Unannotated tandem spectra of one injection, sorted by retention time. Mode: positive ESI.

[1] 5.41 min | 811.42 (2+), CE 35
strong (>30%): 680.52 736.71
medium (5-30%): 666.14 666.82 679.80 722.79 723.45 727.85 737.45 788.48 793.58 995.46 1065.37 1066.44 1164.37 1165.59 1166.67 1221.35 1222.46
weak (<5%): 308.21 994.56 1223.50

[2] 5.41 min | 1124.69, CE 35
strong (>30%): 1065.62 1066.55 1106.59
medium (5-30%): 994.66 995.54 1038.53 1067.53 1105.56
weak (<5%): 863.41 864.44 898.52 899.63 948.52 949.61 967.68 1037.47 1061.77 1062.72 1078.54 1095.55 1096.58 1107.66

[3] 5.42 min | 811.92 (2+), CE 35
strong (>30%): 680.17 736.92
medium (5-30%): 666.15 666.89 680.94 722.94 728.36 737.89 788.26 788.97 793.61 794.36 1065.54 1066.46 1164.45 1165.44 1166.43 1221.46 1222.50 1223.48
weak (<5%): 994.79 1067.40

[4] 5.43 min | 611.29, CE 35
strong (>30%): 397.24 398.24 448.24 449.26
medium (5-30%): 195.09 196.11 236.25 366.24 368.16 369.25 399.28 436.17 437.19 450.30 578.18 579.19
weak (<5%): 174.22 237.17 337.21 365.22 367.20 593.18

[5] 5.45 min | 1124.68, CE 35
strong (>30%): 1065.50 1066.53
medium (5-30%): 994.56 995.51 1038.53 1067.56 1105.53 1106.56
weak (<5%): 863.41 864.59 881.59 898.41 899.52 948.49 949.54 1037.62 1062.58 1095.56 1096.51 1107.63

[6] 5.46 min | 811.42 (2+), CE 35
strong (>30%): 680.01 736.55
medium (5-30%): 665.77 666.52 680.90 722.33 723.10 727.65 737.47 788.09 793.22 1065.39 1066.40 1164.44 1165.46 1221.44 1222.48
weak (<5%): 308.23 780.26 789.02 994.31 1166.40

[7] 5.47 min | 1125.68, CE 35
strong (>30%): 1066.81 1067.62
medium (5-30%): 996.57 1039.60 1066.01 1068.66 1106.72 1107.64
weak (<5%): 863.65 864.40 865.42 899.52 900.43 950.56 995.57 1023.63 1038.54 1062.54 1063.56 1096.53 1097.62 1108.74

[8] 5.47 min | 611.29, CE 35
strong (>30%): 397.15 398.18 448.28 449.20 578.16
medium (5-30%): 195.07 196.08 236.28 365.19 366.21 368.23 369.25 399.20 436.19 437.15 450.16 579.23
weak (<5%): 237.22 367.28 435.45 592.25 593.19

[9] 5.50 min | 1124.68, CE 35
strong (>30%): 1065.50 1066.53
medium (5-30%): 995.52 1038.53 1067.58 1105.68 1106.58
weak (<5%): 768.53 863.38 864.44 899.44 912.64 949.56 967.60 994.48 1037.52 1062.74 1078.48 1095.57 1096.59 1107.68

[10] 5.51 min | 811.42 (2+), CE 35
strong (>30%): 680.13 736.93
medium (5-30%): 666.11 666.99 681.02 722.77 723.57 727.63 736.20 737.96 788.15 788.85 793.47 995.45 1065.45 1066.39 1164.39 1165.44 1221.39 1222.44
weak (<5%): 1067.40 1166.51

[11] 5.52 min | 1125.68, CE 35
strong (>30%): 1066.51 1067.53
medium (5-30%): 996.46 1039.53 1068.54 1106.55 1107.56
weak (<5%): 864.42 865.44 883.65 899.47 900.59 949.61 950.62 994.53 995.57 997.34 1038.41 1063.81 1079.62 1097.70 1108.53

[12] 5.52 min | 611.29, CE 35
strong (>30%): 397.19 398.19 448.19 449.15
medium (5-30%): 195.12 196.19 236.18 365.22 366.29 368.32 369.24 399.26 436.11 437.13 450.25 578.22 579.31
weak (<5%): 224.25 237.27 367.20 592.22 593.17

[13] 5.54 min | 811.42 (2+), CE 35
strong (>30%): 679.85 680.52 736.67
medium (5-30%): 665.86 666.47 722.80 727.60 737.43 788.42 793.50 1065.45 1066.38 1164.45 1165.50 1221.47 1222.46 1223.67
weak (<5%): 308.19 681.44 728.52 994.37 1166.44

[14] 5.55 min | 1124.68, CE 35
strong (>30%): 1066.58
medium (5-30%): 995.59 1038.52 1065.59 1067.68 1105.70 1106.59
weak (<5%): 863.39 864.52 899.55 912.52 949.54 994.75 1037.60 1062.74 1096.62 1107.62

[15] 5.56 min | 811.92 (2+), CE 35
strong (>30%): 680.45 737.11
medium (5-30%): 666.13 666.94 681.51 723.05 728.24 736.29 737.89 788.63 789.35 793.80 794.46 1066.36 1067.39 1164.54 1165.46 1166.45 1222.52 1223.45
weak (<5%): 723.89 1221.62

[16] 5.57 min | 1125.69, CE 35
strong (>30%): 1067.54
medium (5-30%): 996.54 1039.46 1066.79 1068.59 1107.60
weak (<5%): 864.46 865.40 900.46 949.87 950.71 968.09 995.59 1063.88 1065.40 1097.56 1106.88 1108.70

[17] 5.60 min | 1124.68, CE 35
strong (>30%): 1066.56
medium (5-30%): 995.59 1038.54 1065.56 1067.59 1105.69 1106.62
weak (<5%): 768.42 863.46 864.44 899.59 949.54 994.72 1037.47 1062.64 1078.64 1096.58 1107.70

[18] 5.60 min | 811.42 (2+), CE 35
strong (>30%): 666.07 679.85 680.48 736.23 736.95
medium (5-30%): 666.94 722.62 723.45 728.07 788.11 793.51 994.39 1065.41 1066.40 1164.44 1165.42 1166.47 1221.46 1222.51
weak (<5%): 308.29 671.21 1223.53

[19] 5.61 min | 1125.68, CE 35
strong (>30%): 1067.55
medium (5-30%): 996.51 1039.48 1066.58 1068.56 1107.51
weak (<5%): 768.72 786.32 864.20 865.42 883.42 899.70 900.52 950.44 995.59 997.51 1038.51 1063.67 1097.50 1108.56

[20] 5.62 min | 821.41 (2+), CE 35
strong (>30%): 421.30 583.34 648.35 668.25 668.89 677.06 682.66 701.94 733.48 739.19 798.84 804.15 1070.49 1133.56 1169.49 1226.50 1227.47 1246.58 1247.61
medium (5-30%): 790.55 1076.60 1134.36

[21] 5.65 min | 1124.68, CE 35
strong (>30%): 1066.54
medium (5-30%): 995.53 1038.59 1065.55 1067.54 1105.82 1106.62
weak (<5%): 863.50 864.47 881.47 882.53 898.38 899.47 949.63 967.37 994.49 1037.61 1062.62 1095.57 1096.58 1107.60

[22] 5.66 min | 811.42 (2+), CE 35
strong (>30%): 680.28 736.37 737.17
medium (5-30%): 666.12 681.32 722.85 727.91 788.27 788.91 793.48 1065.32 1066.47 1164.43 1165.44 1166.60 1222.46
weak (<5%): 308.27 498.04 667.10 994.08 1221.46 1223.48

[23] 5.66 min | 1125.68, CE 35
strong (>30%): 1067.54 1107.45
medium (5-30%): 996.50 1039.66 1066.68 1068.55
weak (<5%): 864.51 865.40 899.63 900.60 949.44 950.64 995.43 1038.54 1063.54 1065.67 1097.53 1108.55

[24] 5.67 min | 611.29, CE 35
strong (>30%): 397.22 398.23 448.22 449.23
medium (5-30%): 195.13 196.10 236.18 365.29 366.25 368.18 369.24 399.33 436.29 437.18 450.20 578.22 579.35 593.26
weak (<5%): 174.12 237.21 367.17 435.33

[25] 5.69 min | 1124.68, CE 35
strong (>30%): 1065.96 1066.58 1106.59
medium (5-30%): 995.52 1067.62
weak (<5%): 768.39 863.43 864.40 882.61 899.41 912.66 949.65 967.40 994.70 996.63 1038.02 1038.69 1039.82 1062.56 1096.59 1105.91 1107.74

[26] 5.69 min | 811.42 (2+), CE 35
strong (>30%): 679.85 680.46 736.25 736.99
medium (5-30%): 665.82 666.45 722.35 722.99 727.66 788.14 788.91 793.30 793.91 994.39 1065.40 1066.42 1164.47 1165.49 1166.42 1221.58 1222.56
weak (<5%): 671.46

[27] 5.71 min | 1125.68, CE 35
strong (>30%): 1066.56 1067.54
medium (5-30%): 996.62 1039.52 1068.58 1106.60 1107.55
weak (<5%): 769.38 864.33 865.56 899.29 900.38 913.51 949.51 950.50 995.62 1038.75 1063.74 1065.60 1079.56 1097.55 1108.53

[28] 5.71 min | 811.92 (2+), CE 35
strong (>30%): 680.14 680.91 722.93 736.68 737.47
medium (5-30%): 666.19 666.91 671.44 723.78 727.97 788.56 793.55 794.42 995.44 1066.33 1067.37 1164.57 1165.46 1166.50 1221.55 1222.54 1223.49

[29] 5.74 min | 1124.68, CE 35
strong (>30%): 1065.44 1066.54
medium (5-30%): 995.49 1067.60 1105.55 1106.58
weak (<5%): 863.37 864.37 898.43 899.58 948.62 949.60 994.49 1022.62 1037.76 1038.61 1062.71 1095.61 1096.53 1107.53

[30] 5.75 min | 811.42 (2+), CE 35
strong (>30%): 680.10 736.70
medium (5-30%): 666.10 667.01 680.96 722.91 727.82 737.53 788.36 793.16 1065.45 1066.38 1164.42 1165.39 1166.48 1221.52 1222.58 1223.65
weak (<5%): 728.64 793.90 994.35 995.52

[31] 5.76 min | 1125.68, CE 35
strong (>30%): 1067.57
medium (5-30%): 996.66 1039.57 1066.75 1068.56 1106.94 1107.61
weak (<5%): 821.35 864.41 865.54 900.41 950.45 995.66 1038.80 1063.67 1065.61 1079.70 1097.44 1108.59

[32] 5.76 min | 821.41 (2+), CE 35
strong (>30%): 478.17 577.25 648.41 659.89 668.50 676.79 680.40 682.15 682.93 690.96 702.13 725.06 799.10 804.16 962.40 1059.39 1070.43 1133.28 1169.39 1226.34 1227.45 1246.52

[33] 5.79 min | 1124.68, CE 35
strong (>30%): 1066.57
medium (5-30%): 995.57 1038.63 1065.91 1067.63 1096.59 1106.53
weak (<5%): 768.47 863.30 864.39 882.35 899.54 949.64 1062.48 1107.57

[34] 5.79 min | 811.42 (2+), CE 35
strong (>30%): 666.05 680.03 736.25 736.96
medium (5-30%): 666.89 680.94 722.39 723.03 728.07 788.09 793.60 994.39 1065.44 1066.39 1164.45 1165.46 1166.46 1221.51 1222.50
weak (<5%): 727.27 792.77 1223.64

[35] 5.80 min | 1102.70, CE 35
strong (>30%): 665.24 666.25 1084.54
medium (5-30%): 339.19 485.24 486.21 487.23 504.25 607.32 608.32 647.28 648.31 892.29 893.36 971.46 989.46 1043.72 1044.41 1083.41
weak (<5%): 391.16 515.33 891.50

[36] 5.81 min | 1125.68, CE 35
strong (>30%): 1067.55 1107.53
medium (5-30%): 996.59 1039.64 1066.65 1068.57
weak (<5%): 864.45 865.32 883.48 899.98 900.67 950.59 968.61 995.56 1038.48 1063.57 1065.47 1079.65 1096.92 1097.72 1108.66

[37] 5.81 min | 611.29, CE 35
strong (>30%): 397.21 398.21 448.16 449.18
medium (5-30%): 195.17 196.16 236.14 365.24 366.24 369.21 399.22 437.11 450.20 578.19 579.18
weak (<5%): 237.16 367.38 368.21 381.18 436.10 592.29 593.30

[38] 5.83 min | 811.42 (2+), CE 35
strong (>30%): 680.06 736.56
medium (5-30%): 665.77 666.44 680.97 722.66 727.64 737.43 788.11 793.59 994.38 1065.33 1066.44 1164.46 1165.47 1166.52 1221.49 1222.49
weak (<5%): 308.24 671.56 789.13 995.40

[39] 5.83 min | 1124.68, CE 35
strong (>30%): 1065.60 1066.56
medium (5-30%): 994.46 995.46 1038.63 1067.54 1105.58 1106.63
weak (<5%): 767.41 768.50 863.37 864.54 882.54 898.59 899.57 948.80 949.60 1037.58 1062.54 1095.60 1096.65 1107.62

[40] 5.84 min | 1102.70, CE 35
strong (>30%): 665.20 666.30 1084.50
medium (5-30%): 339.05 391.18 485.31 486.29 487.20 504.31 607.13 608.10 647.25 648.35 892.39 893.35 971.47 1043.86 1044.52
weak (<5%): 505.29 514.31 535.50 989.36

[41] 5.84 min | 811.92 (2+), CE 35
strong (>30%): 680.16 736.95
medium (5-30%): 666.12 667.03 680.80 681.44 722.75 723.41 728.11 737.98 788.84 793.69 1066.41 1164.60 1165.47 1166.49 1222.49 1223.53
weak (<5%): 788.22 1065.36 1067.44 1221.53

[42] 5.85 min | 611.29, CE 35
strong (>30%): 397.28 398.20 448.20 449.19
medium (5-30%): 195.10 196.21 236.11 365.21 366.25 369.16 399.18 436.31 437.13 450.28 578.23 579.23
weak (<5%): 237.23 337.28 367.18 368.14 592.23 593.26

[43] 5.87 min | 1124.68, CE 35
strong (>30%): 1065.54 1066.56
medium (5-30%): 994.53 995.56 1038.56 1067.59 1105.56 1106.60
weak (<5%): 767.38 768.40 856.48 863.50 864.47 882.51 898.46 899.51 948.47 949.55 1037.54 1095.54 1096.55 1107.58

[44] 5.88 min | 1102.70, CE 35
strong (>30%): 665.25 666.29 1084.43
medium (5-30%): 339.23 485.23 486.31 487.20 504.30 536.05 599.08 607.22 608.23 637.47 647.23 648.37 746.44 892.28 893.33 989.44 1044.40
weak (<5%): 745.63 835.35

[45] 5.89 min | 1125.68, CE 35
strong (>30%): 1066.77 1067.58 1107.61
medium (5-30%): 996.64 1039.56 1068.65 1106.82
weak (<5%): 864.45 865.45 883.50 899.29 900.50 913.39 949.33 950.63 968.47 995.83 1023.41 1063.48 1065.79 1097.56 1108.72

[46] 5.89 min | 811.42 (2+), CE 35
strong (>30%): 679.70 680.46 736.56
medium (5-30%): 666.02 666.89 722.39 723.11 737.48 788.13 994.43 1065.43 1066.43 1164.45 1165.45 1221.46 1222.48
weak (<5%): 727.69 792.98 793.78 995.45 1166.44 1223.64

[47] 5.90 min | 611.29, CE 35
strong (>30%): 397.21 398.21 448.18 449.20
medium (5-30%): 195.19 196.21 236.22 365.27 366.25 368.22 369.20 399.33 436.13 437.12 450.28 578.18 579.21
weak (<5%): 237.26 337.30 367.33 435.16 593.27

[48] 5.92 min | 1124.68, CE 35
strong (>30%): 1065.51 1066.54
medium (5-30%): 994.67 995.49 1038.57 1067.50 1105.54 1106.55
weak (<5%): 863.39 864.41 898.67 899.57 948.58 949.54 967.63 1037.54 1061.59 1062.65 1078.63 1095.51 1096.58 1107.60

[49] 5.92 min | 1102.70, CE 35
strong (>30%): 665.28 666.25 1044.32 1084.65
medium (5-30%): 339.10 485.42 486.36 487.33 599.17 607.31 608.22 619.50 633.42 647.18 648.21 892.50 893.31 971.42 989.46
weak (<5%): 817.16 834.55 874.41

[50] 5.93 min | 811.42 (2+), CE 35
strong (>30%): 679.74 680.46 736.56
medium (5-30%): 666.04 722.60 728.16 737.45 787.78 788.53 793.02 1065.44 1066.43 1164.40 1165.47 1221.48 1222.54
weak (<5%): 308.15 667.12 681.50 793.91 994.40 1166.43

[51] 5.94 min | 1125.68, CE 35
strong (>30%): 1067.56 1107.54
medium (5-30%): 996.52 1039.64 1066.77 1068.64
weak (<5%): 864.46 865.50 883.53 900.56 913.57 950.66 968.54 995.64 1038.60 1063.42 1065.39 1079.58 1097.63 1106.76 1108.59

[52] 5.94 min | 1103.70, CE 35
strong (>30%): 665.18 666.25 667.35 1085.53
medium (5-30%): 340.23 373.18 486.31 487.21 504.39 537.23 537.94 609.59 634.13 648.29 649.49 832.69 836.22 860.40 861.63 894.40 972.48 1045.29

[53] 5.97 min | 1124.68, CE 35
strong (>30%): 1066.57
medium (5-30%): 995.55 1038.56 1065.70 1067.63 1106.58
weak (<5%): 768.38 863.33 864.36 898.56 899.53 912.58 949.67 967.53 994.67 1022.54 1037.74 1062.71 1096.54 1105.61 1107.76

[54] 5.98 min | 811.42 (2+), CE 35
strong (>30%): 666.13 680.07 736.25 736.95
medium (5-30%): 667.03 680.95 722.62 723.43 727.73 737.99 788.14 793.22 794.12 995.40 1065.40 1066.45 1164.49 1165.51 1166.54 1221.50 1222.53
weak (<5%): 994.26

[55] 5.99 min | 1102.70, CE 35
strong (>30%): 665.20 666.26 1044.41 1084.46
medium (5-30%): 339.23 391.21 485.23 486.20 487.30 504.41 536.24 607.36 608.34 633.37 647.26 648.21 746.54 834.52 874.49 892.94
weak (<5%): 891.88 971.47

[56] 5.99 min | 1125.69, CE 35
strong (>30%): 1066.96 1067.64
medium (5-30%): 996.54 1039.50 1068.50 1106.94 1107.63
weak (<5%): 864.42 865.46 899.57 900.54 950.59 995.54 997.54 1023.52 1038.43 1040.51 1063.69 1065.76 1097.55 1108.74

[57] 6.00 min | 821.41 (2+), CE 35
strong (>30%): 648.38 668.27 669.05 677.11 682.45 690.99 725.09 733.48 738.78 804.18 1133.43 1169.37 1170.51 1226.30 1227.42 1246.51
medium (5-30%): 478.26 660.55 799.11 962.50 1134.42 1247.50

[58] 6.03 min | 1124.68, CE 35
strong (>30%): 1066.53
medium (5-30%): 995.52 1038.64 1065.60 1067.52 1106.56
weak (<5%): 768.31 863.68 864.55 899.47 912.59 948.91 949.74 967.60 994.76 1037.60 1062.57 1078.54 1096.53 1105.67 1107.59

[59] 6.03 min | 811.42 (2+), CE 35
strong (>30%): 680.09 736.73
medium (5-30%): 666.05 667.01 680.85 681.48 722.98 728.02 736.12 737.48 787.96 788.57 792.96 793.82 1065.41 1066.43 1164.35 1165.40 1166.61 1221.43 1222.39 1223.50

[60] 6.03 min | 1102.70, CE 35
strong (>30%): 665.21 666.29
medium (5-30%): 339.09 391.43 485.29 486.19 487.22 608.29 647.29 648.28 892.26 1043.64 1044.51 1084.53
weak (<5%): 514.41 607.47 620.31 633.25 835.21 860.39 893.30 971.43

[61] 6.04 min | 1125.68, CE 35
strong (>30%): 1067.57
medium (5-30%): 996.67 1039.63 1066.66 1068.61 1107.64
weak (<5%): 768.06 769.26 864.43 865.42 899.56 900.38 950.44 995.59 1038.34 1063.59 1065.09 1079.63 1097.59 1106.98 1108.60

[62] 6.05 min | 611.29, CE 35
strong (>30%): 397.20 398.22 448.17 449.19
medium (5-30%): 195.08 236.26 365.28 366.21 369.30 399.30 436.07 437.15 450.25 578.15 579.29
weak (<5%): 196.06 224.17 237.27 367.22 368.19 438.18 561.24

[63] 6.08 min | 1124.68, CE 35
strong (>30%): 1065.57 1066.56
medium (5-30%): 994.54 995.55 1038.61 1067.52 1105.56 1106.58
weak (<5%): 863.48 864.57 898.46 899.47 948.58 949.67 967.55 1037.60 1061.80 1062.72 1078.71 1095.61 1096.58 1107.53

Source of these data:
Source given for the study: Spinacia oleracea
Acquired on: LTQ-FT (Thermo Fisher Scientific)
This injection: tissue: leaf; cultivar: Wasesaradaakari; organism: Spinacia oleracea; treatment: UV cut film
Accession: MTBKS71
